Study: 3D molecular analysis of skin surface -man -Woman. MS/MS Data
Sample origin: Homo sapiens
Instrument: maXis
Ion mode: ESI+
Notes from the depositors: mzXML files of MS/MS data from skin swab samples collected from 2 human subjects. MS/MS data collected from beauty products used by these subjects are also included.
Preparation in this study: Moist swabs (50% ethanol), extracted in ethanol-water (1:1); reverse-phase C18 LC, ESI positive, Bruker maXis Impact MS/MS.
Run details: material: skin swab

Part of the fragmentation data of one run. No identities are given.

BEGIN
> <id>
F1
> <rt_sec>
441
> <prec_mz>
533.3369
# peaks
125.060:20;178.166:23;193.075:19;221.149:24;234.105:24;
273.153:19;301.248:19;337.098:20;367.275:23;410.104:20;
452.327:19;463.301:19;475.261:22;531.382:100
END

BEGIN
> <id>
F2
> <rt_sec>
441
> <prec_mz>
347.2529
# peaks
122.093:5;158.977:19;186.082:5;213.190:19;245.231:17;
290.954:14;307.202:18;308.697:21;329.204:15;333.308:16;
345.230:13;347.256:100
END

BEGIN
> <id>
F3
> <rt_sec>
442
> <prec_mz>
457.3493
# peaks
137.135:18;215.141:18;238.130:23;367.256:22;435.666:23;
437.325:23;438.262:20;439.341:22;441.338:19;442.284:26;
443.366:21;447.312:17;455.305:18;457.348:100
END

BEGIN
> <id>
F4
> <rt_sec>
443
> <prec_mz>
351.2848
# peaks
151.092:45;151.148:31;176.019:28;190.111:53;195.099:35;
211.085:48;240.724:28;290.102:48;311.280:48;313.288:26;
331.294:26;341.211:38;348.054:12;351.286:100
END

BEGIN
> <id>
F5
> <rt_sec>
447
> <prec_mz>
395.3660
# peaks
105.072:11;108.095:11;123.127:10;145.097:19;159.137:12;
197.134:12;256.204:11;283.784:12;301.291:12;311.262:11;
343.745:12;348.239:12;393.218:10;395.367:100
END

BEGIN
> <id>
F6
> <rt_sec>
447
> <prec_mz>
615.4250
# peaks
135.122:30;155.101:23;179.130:33;185.116:33;197.153:26;
225.041:24;229.162:24;233.117:23;325.017:26;360.324:33;
427.318:29;607.477:23;613.424:49;615.422:100
END

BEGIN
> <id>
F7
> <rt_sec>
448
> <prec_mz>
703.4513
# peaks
158.972:74;226.950:81;253.161:100;275.209:81;311.269:76;
317.090:85;358.727:72;397.228:82;519.317:87;539.332:75;
619.336:78;681.461:78;701.433:93;703.448:94
END

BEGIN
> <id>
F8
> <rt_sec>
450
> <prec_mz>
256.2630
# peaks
123.034:18;130.089:8;135.110:18;144.095:8;161.140:17;
175.204:5;182.163:12;185.125:9;196.001:14;219.212:13;
251.088:10;253.966:15;256.260:100
END

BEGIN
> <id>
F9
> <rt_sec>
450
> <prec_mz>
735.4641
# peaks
125.096:29;163.114:29;269.177:29;437.217:31;465.313:29;
510.360:29;633.354:34;648.642:33;732.423:42;732.482:34;
733.417:46;733.469:49;733.525:36;735.468:100
END

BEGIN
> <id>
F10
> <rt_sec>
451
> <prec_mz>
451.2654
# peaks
91.056:20;95.086:19;127.968:14;155.960:16;183.142:10;
226.947:11;229.156:15;239.231:12;308.243:17;321.211:11;
326.214:12;353.256:12;449.325:12;451.265:100
END

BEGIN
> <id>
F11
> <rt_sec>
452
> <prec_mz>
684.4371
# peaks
125.096:46;135.002:43;153.090:55;211.065:43;227.127:39;
259.086:42;325.089:46;398.130:45;650.468:41;665.463:44;
667.436:41;680.420:45;681.423:100;682.493:53
END

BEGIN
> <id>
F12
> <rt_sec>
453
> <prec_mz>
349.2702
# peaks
97.937:31;149.063:40;215.746:45;252.781:22;255.081:32;
311.266:30;316.693:40;332.270:24;347.250:53;349.270:100
END

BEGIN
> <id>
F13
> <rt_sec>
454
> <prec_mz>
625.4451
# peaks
95.084:41;153.092:35;155.084:39;203.128:41;227.013:35;
278.189:40;291.361:38;393.315:53;435.325:38;437.338:56;
438.345:100;622.933:35;623.391:40;625.437:43
END

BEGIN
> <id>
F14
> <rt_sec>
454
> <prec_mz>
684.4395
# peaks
152.067:42;181.085:42;227.136:41;279.203:44;283.121:44;
291.215:42;315.172:40;346.110:39;490.274:39;511.368:42;
541.268:46;567.263:42;681.424:100;682.456:64
END

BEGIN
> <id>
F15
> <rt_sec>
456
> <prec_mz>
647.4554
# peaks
155.064:92;280.978:76;299.926:86;315.193:86;337.119:92;
338.110:100;367.980:76;423.222:83;458.374:81;466.786:95;
502.342:76;564.351:76;610.413:83;645.416:97
END

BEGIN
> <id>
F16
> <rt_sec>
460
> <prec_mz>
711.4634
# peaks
145.105:44;165.133:51;227.134:48;227.952:44;365.161:60;
366.131:50;495.266:51;523.379:50;628.888:61;631.852:42;
641.444:42;674.369:45;704.532:43;709.440:100
END

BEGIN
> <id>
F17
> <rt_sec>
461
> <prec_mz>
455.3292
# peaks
143.076:25;148.095:39;183.134:31;191.105:27;227.016:28;
277.009:27;283.198:25;293.287:26;313.260:29;336.864:27;
384.199:35;385.300:42;395.338:25;455.335:100
END

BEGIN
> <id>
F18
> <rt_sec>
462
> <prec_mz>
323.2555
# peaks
84.002:10;105.088:10;141.133:10;149.134:10;163.150:14;
173.024:11;229.141:12;246.130:11;265.260:11;282.257:11;
321.136:10;321.165:11;321.229:11;323.256:100
END

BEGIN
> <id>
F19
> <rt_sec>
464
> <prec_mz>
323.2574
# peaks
107.083:15;127.899:17;161.135:12;168.809:3;179.148:18;
212.902:20;245.225:13;250.196:11;282.297:14;285.224:21;
285.282:14;321.136:17;321.243:16;323.255:100
END

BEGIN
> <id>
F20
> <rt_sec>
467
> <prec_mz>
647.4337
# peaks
122.109:18;180.098:17;210.149:20;270.090:16;271.203:16;
295.124:16;300.124:17;335.219:16;365.130:17;425.297:16;
439.330:18;562.396:17;645.473:21;647.443:100
END

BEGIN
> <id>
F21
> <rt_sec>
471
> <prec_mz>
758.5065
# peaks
164.153:24;223.970:27;299.152:24;331.784:26;392.143:26;
435.296:24;445.307:26;497.337:27;597.453:27;603.779:24;
663.892:27;727.963:33;756.407:29;758.509:100
END

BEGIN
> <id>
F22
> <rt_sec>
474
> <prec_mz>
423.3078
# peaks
147.116:96;221.087:77;267.261:60;277.187:46;314.038:67;
351.310:69;356.913:63;363.060:35;375.336:100;376.312:87;
381.189:60;404.284:60;421.228:58;421.292:69
END

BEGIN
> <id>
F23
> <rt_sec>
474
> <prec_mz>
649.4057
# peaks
153.097:42;159.097:46;211.099:43;276.939:60;287.140:44;
305.182:41;322.668:39;337.109:55;407.283:43;605.898:41;
607.908:40;646.266:49;647.440:100;649.408:45
END

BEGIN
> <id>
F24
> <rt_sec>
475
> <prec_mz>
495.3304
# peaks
113.059:28;193.119:24;229.141:29;257.969:26;313.267:26;
362.920:25;401.241:31;411.318:25;415.276:38;428.690:27;
459.991:27;492.348:50;493.351:40;495.330:100
END

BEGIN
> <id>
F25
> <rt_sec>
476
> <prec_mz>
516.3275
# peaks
208.100:61;211.131:54;215.132:66;327.116:57;327.250:56;
378.888:54;409.347:72;421.300:60;436.351:67;472.809:57;
481.299:51;513.388:63;514.344:51;516.332:100
END

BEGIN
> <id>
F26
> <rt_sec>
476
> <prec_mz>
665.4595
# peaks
198.082:22;211.095:18;225.110:22;228.127:19;247.208:18;
264.127:18;267.114:18;366.139:18;368.202:20;437.337:20;
533.305:20;619.253:18;659.376:19;663.416:100
END

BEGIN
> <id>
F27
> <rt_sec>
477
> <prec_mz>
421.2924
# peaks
106.914:27;171.131:13;177.180:39;243.060:40;247.205:39;
313.062:46;317.696:30;323.265:32;331.208:26;384.804:59;
402.318:26;405.354:32;419.300:34;421.289:100
END

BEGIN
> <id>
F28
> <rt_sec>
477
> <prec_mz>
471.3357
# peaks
84.896:28;284.949:36;291.263:24;348.265:29;397.323:33;
401.301:39;405.298:28;450.378:24;450.813:23;451.206:27;
451.282:30;468.336:26;469.337:63;471.337:100
END

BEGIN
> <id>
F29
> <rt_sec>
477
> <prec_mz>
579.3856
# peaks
149.097:31;181.173:37;183.126:40;239.102:29;249.165:29;
263.135:33;337.105:29;378.323:33;423.251:33;515.367:30;
563.397:29;577.359:31;577.431:34;579.390:100
END

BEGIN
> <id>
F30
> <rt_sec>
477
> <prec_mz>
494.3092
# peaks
205.130:51;226.947:62;239.231:53;322.185:48;430.930:51;
452.310:51;456.430:48;457.229:62;463.987:54;477.346:56;
483.821:54;491.826:48;492.281:52;494.312:100
END
